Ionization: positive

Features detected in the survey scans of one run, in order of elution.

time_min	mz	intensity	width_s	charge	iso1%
10.63	279.859	4.7e3	3	-	-
10.63	217.107	4.1e3	4	-	-
10.63	117.959	4.0e3	6	-	-
10.63	213.888	3.9e3	3	-	-
10.63	195.992	3.6e3	7	-	-
10.64	131.929	2.9e4	3	-	-
10.64	90.506	1.8e4	6	-	-
10.64	258.887	1.7e4	16	-	-
10.64	225.911	1.5e4	3	-	-
10.64	126.970	1.2e4	5	-	-
10.64	115.964	1.2e4	7	-	-
10.64	133.928	9.9e3	3	-	-
10.64	261.891	9.7e3	5	-	-
10.64	91.505	8.0e3	6	-	-
10.64	303.886	7.1e3	7	1	33
10.64	277.856	6.7e3	3	-	-
10.64	254.915	6.0e3	3	-	-
10.64	156.987	5.7e3	5	-	-
10.64	136.463	5.2e3	6	-	-
10.64	245.914	4.6e3	8	-	-
10.64	189.113	4.0e3	3	-	-
10.64	201.975	4.0e3	4	-	-
10.64	296.859	3.7e3	3	-	-
10.64	142.976	2.6e4	11	-	-
10.64	247.167	1.6e4	5	1	14
10.64	163.098	7.5e3	6	-	-
10.64	99.513	6.3e3	6	-	-
10.64	231.904	5.9e3	13	-	-
10.64	148.088	5.3e3	5	-	-
10.64	149.081	5.2e3	7	-	-
10.64	280.887	4.0e3	3	-	-
10.65	276.895	1.4e4	10	-	-
10.65	278.894	1.0e4	3	-	-
10.65	98.513	9.3e3	16	-	-
10.65	165.112	7.6e3	5	-	-
10.65	279.092	6.1e3	20	-	-
10.65	223.990	4.5e3	6	-	-
10.66	169.977	3.6e4	17	-	-
10.66	111.983	1.8e4	13	-	-
10.66	68.994	1.0e4	8	-	-
10.66	125.082	9.2e3	7	-	-
10.66	278.891	8.5e3	3	-	-
10.66	186.955	5.8e3	8	-	-
10.66	90.008	4.3e3	4	-	-
10.66	262.919	4.0e3	7	-	-
10.66	167.549	3.6e3	13	-	-
10.67	118.065	1.1e4	11	-	-
10.67	149.956	5.6e3	6	-	-
10.67	173.929	4.4e3	11	-	-
10.67	275.888	1.4e4	9	-	-
10.67	61.008	6.8e3	8	-	-
10.67	154.004	4.2e3	14	-	-
10.68	112.956	1.5e4	12	-	-
10.68	81.522	2.2e4	8	-	-
10.68	288.920	1.1e4	11	-	-
10.69	239.966	1.5e4	7	-	-
10.69	392.815	1.2e4	8	1	13
10.69	219.899	2.8e4	9	1	5
10.69	260.925	2.3e4	11	-	-
10.69	257.979	5.4e3	10	-	-
10.70	123.040	1.5e4	18	-	-
10.70	278.894	7.0e3	4	-	-
10.70	237.907	6.2e3	7	-	-
10.70	171.992	2.2e4	20	-	-
10.70	176.971	1.3e4	15	-	-
10.71	297.875	7.6e3	10	-	-
10.71	244.946	5.2e3	11	-	-
10.71	156.041	5.1e3	3	-	-
10.71	372.873	4.5e3	6	-	-
10.71	272.933	8.1e3	11	-	-
10.71	236.939	7.0e3	13	-	-
10.71	131.972	6.4e3	45	-	-
10.71	82.014	5.1e3	15	-	-
10.71	191.944	4.2e3	3	-	-
10.72	167.013	2.3e4	15	-	-
10.72	148.976	6.1e3	17	-	-
10.73	273.955	9.8e3	6	-	-
10.73	208.943	1.8e4	15	-	-
10.74	247.894	1.1e4	4	-	-
10.75	226.955	4.1e3	15	-	-
10.79	276.899	9.8e3	2	-	-
10.79	302.925	5.8e3	21	-	-
10.81	257.975	4.0e3	3	-	-
10.84	257.979	4.1e3	3	-	-
10.84	276.895	1.1e4	16	-	-
10.84	218.974	7.5e3	14	-	-
10.84	318.899	5.9e3	22	-	-
10.85	261.898	3.9e3	6	-	-
10.88	236.942	5.5e3	3	-	-
10.90	234.946	4.1e3	8	-	-
10.90	246.864	4.2e3	9	-	-
10.91	259.895	1.0e4	23	-	-
10.91	195.960	4.6e3	10	-	-
10.92	152.995	4.2e3	29	-	-
10.92	236.939	5.1e3	3	-	-
10.92	334.871	4.8e3	20	-	-
10.92	257.979	4.0e3	3	-	-
10.93	112.978	5.7e3	9	-	-
10.93	336.910	5.6e3	28	-	-
10.93	236.942	5.5e3	3	-	-
10.93	155.991	5.2e3	10	-	-
10.93	307.904	4.1e3	14	-	-
10.95	234.949	4.3e3	3	-	-
11.00	215.924	3.3e4	3	-	-
11.00	242.883	3.3e4	2	-	-
11.00	88.953	2.0e4	2	-	-
11.00	77.039	9.1e3	2	-	-
11.00	100.114	8.0e3	2	-	-
11.00	350.836	7.6e3	2	-	-
11.00	280.100	6.2e3	2	-	-
11.01	200.995	2.3e4	27	-	-
11.01	236.942	5.6e3	4	-	-
11.01	307.908	3.9e3	4	-	-
11.02	236.939	4.9e3	3	-	-
11.08	305.900	7.2e3	32	-	-
11.14	155.976	4.2e3	9	-	-
11.14	142.972	7.0e3	3	-	-
11.14	306.927	4.1e3	69	-	-
11.15	236.939	4.9e3	14	-	-
11.15	279.907	4.5e3	6	-	-
11.16	217.997	3.8e3	2	-	-
11.17	254.997	4.5e3	14	-	-
11.18	257.975	5.4e3	3	-	-
11.22	290.941	4.9e3	2	-	-
11.26	257.975	6.1e3	4	-	-
11.26	236.073	2.2e4	7	-	-
11.27	257.979	6.1e3	18	-	-
11.29	273.951	2.2e4	24	-	-
11.30	325.915	3.6e3	53	-	-
11.32	255.000	4.6e3	6	-	-
11.33	236.942	4.3e3	3	-	-
11.33	278.935	3.6e3	40	-	-
11.36	236.070	2.5e4	11	-	-
11.37	236.073	2.6e4	4	-	-
11.38	257.979	7.4e3	5	-	-
11.38	219.005	6.1e3	35	-	-
11.38	254.997	4.9e3	6	-	-
11.40	155.975	3.8e3	10	-	-
11.44	274.958	3.6e3	3	-	-
11.46	273.951	2.3e4	12	-	-
11.46	236.939	4.1e3	4	-	-
11.47	255.000	4.5e3	15	-	-
11.50	316.056	3.3e4	1	-	-
11.50	88.954	2.2e4	2	-	-
11.50	198.941	1.4e4	1	-	-
11.50	77.039	1.3e4	2	-	-
11.50	476.840	9.6e3	2	-	-
11.50	231.909	8.5e3	1	-	-
11.50	350.836	8.4e3	2	-	-
11.50	100.112	8.3e3	1	-	-
11.50	280.099	7.3e3	2	-	-
11.50	368.846	5.7e3	2	-	-
11.50	86.963	5.4e3	3	-	-
11.50	495.805	4.3e3	1	-	-
11.50	458.863	3.9e3	2	-	-
11.51	271.916	1.2e4	5	-	-
11.51	257.975	8.2e3	8	-	-
11.51	236.939	3.9e3	2	-	-
11.54	274.958	3.7e3	2	-	-
11.56	254.997	4.2e3	8	-	-
11.56	271.916	8.6e3	8	-	-
11.56	255.945	8.5e3	2	1	14
11.61	274.958	3.6e3	3	-	-
11.62	257.975	9.1e3	3	-	-
11.67	236.942	3.8e3	4	-	-
11.67	274.965	3.8e3	2	-	-
11.68	255.942	8.9e3	6	-	-
11.68	219.008	4.0e3	3	-	-
11.74	255.945	8.4e3	13	-	-
11.74	220.023	9.1e3	38	-	-
11.79	236.073	3.0e4	20	-	-
11.79	271.916	6.4e3	3	-	-
11.81	274.965	4.2e3	5	-	-
11.85	255.942	8.0e3	4	-	-
11.88	274.965	4.3e3	6	-	-
11.90	236.942	3.6e3	4	-	-
11.94	236.073	3.0e4	8	-	-
11.94	128.019	2.7e4	62	-	-
11.95	255.942	8.1e3	2	-	-
